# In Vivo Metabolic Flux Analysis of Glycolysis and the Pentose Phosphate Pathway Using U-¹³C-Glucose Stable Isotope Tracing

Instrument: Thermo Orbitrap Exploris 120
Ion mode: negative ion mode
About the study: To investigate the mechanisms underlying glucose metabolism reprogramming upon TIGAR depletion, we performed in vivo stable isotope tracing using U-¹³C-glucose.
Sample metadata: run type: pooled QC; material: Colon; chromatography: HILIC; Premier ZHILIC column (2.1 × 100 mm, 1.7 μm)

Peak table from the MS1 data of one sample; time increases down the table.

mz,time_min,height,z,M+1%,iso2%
278.7581,3.22,3.5e4,-,-,-
342.9116,3.22,3.5e4,-,-,-
288.7690,3.22,3.4e4,-,-,-
299.7786,3.22,3.3e4,-,-,-
242.7901,3.22,3.1e4,-,-,-
268.9106,3.22,2.9e4,-,-,-
237.8712,3.22,2.9e4,-,-,-
276.7608,3.22,2.8e4,-,-,-
177.8600,3.23,3.0e5,-,-,-
195.9058,3.23,3.0e5,1,11,-
300.0394,3.23,2.8e5,1,11,-
219.8454,3.23,2.6e5,-,-,-
203.0868,3.23,2.3e5,-,-,-
176.8589,3.23,2.2e5,-,-,-
272.8831,3.23,2.1e5,-,-,-
270.0652,3.23,1.8e5,-,-,-
221.8425,3.23,1.7e5,-,-,-
179.8608,3.23,1.4e5,-,-,-
161.0217,3.23,1.4e5,-,-,-
160.0376,3.23,1.4e5,-,-,-
176.8953,3.23,1.2e5,-,-,-
254.0340,3.23,1.1e5,-,-,-
192.9114,3.23,1.1e5,-,-,-
230.8011,3.23,9.2e4,-,-,-
196.9035,3.23,8.0e4,-,-,-
335.0804,3.23,7.8e4,-,-,-
227.9605,3.23,7.3e4,-,-,-
184.8585,3.23,6.9e4,-,-,-
349.0580,3.23,6.6e4,-,-,-
291.0663,3.23,6.5e4,-,-,-
247.0934,3.23,6.5e4,-,-,-
267.0733,3.23,6.2e4,-,-,-
180.8558,3.23,6.1e4,-,-,-
333.0956,3.23,5.6e4,-,-,-
273.7371,3.23,4.2e4,-,-,-
271.9099,3.23,4.1e4,-,-,-
250.9750,3.23,4.0e4,-,-,-
155.0827,3.23,3.3e4,-,-,-
236.9530,3.23,3.2e4,-,-,-
200.0564,3.23,3.0e4,-,-,-
363.0229,3.23,2.8e4,-,-,-
289.0694,3.23,1.7e5,-,-,-
345.1778,3.23,1.7e5,1,16,-
361.0068,3.23,1.1e5,-,-,-
308.1253,3.23,8.7e4,-,-,-
152.9366,3.23,8.2e4,-,-,-
159.8454,3.23,8.1e4,-,-,-
173.0929,3.23,8.1e4,-,-,-
154.9338,3.23,7.4e4,-,-,-
154.9159,3.23,7.1e4,-,-,-
265.0193,3.23,5.4e4,-,-,-
276.1098,3.23,4.9e4,-,-,-
207.0680,3.23,4.1e4,-,-,-
229.9976,3.23,3.6e4,-,-,-
205.0526,3.23,3.4e4,-,-,-
304.8876,3.23,3.4e4,-,-,-
197.0314,3.23,3.2e4,-,-,-
283.0296,3.24,2.2e5,-,-,-
319.0064,3.24,1.6e5,-,-,-
267.0350,3.24,8.0e4,-,-,-
282.0335,3.24,6.1e4,-,-,-
284.0488,3.24,5.2e4,-,-,-
272.0886,3.24,5.2e4,-,-,-
174.0773,3.24,3.2e4,-,-,-
318.0101,3.24,3.2e4,-,-,-
238.8018,3.24,3.1e4,-,-,-
223.0087,3.24,2.9e4,-,-,-
285.0453,3.25,1.9e5,-,-,-
159.9392,3.25,6.4e4,-,-,-
244.1302,3.25,4.5e4,-,-,-
240.8707,3.25,4.4e4,-,-,-
150.8607,3.25,2.9e4,-,-,-
249.0248,3.25,2.7e4,-,-,-
240.1241,3.26,5.5e4,-,-,-
194.0494,3.26,5.4e4,-,-,-
196.1341,3.26,3.3e4,-,-,-
394.9897,3.26,1.5e5,1,20,43
274.1118,3.26,8.5e4,-,-,-
197.9579,3.27,2.4e5,-,-,-
290.0879,3.27,3.5e4,-,-,-
200.9511,3.28,7.7e4,-,-,-
301.9318,3.28,2.9e4,-,-,-
252.9416,3.28,2.9e4,-,-,-
216.9649,3.29,4.0e4,-,-,-
199.9540,3.29,1.2e5,1,18,-
161.0218,3.29,1.0e5,-,-,-
187.0419,3.29,2.7e4,-,-,-
361.0905,3.30,2.1e5,1,15,-
160.0377,3.30,9.5e4,-,-,-
158.8467,3.30,3.4e4,-,-,-
319.0801,3.31,6.4e4,-,-,-
225.0551,3.31,6.1e4,-,-,-
321.0825,3.31,2.8e4,-,-,-
375.1070,3.32,5.9e4,-,-,-
206.0458,3.32,2.7e4,-,-,-
278.9281,3.32,1.1e5,-,-,-
379.9088,3.32,3.8e4,-,-,-
274.1043,3.32,3.4e4,-,-,-
253.1306,3.32,3.2e4,-,-,-
380.9053,3.33,7.5e4,1,23,-
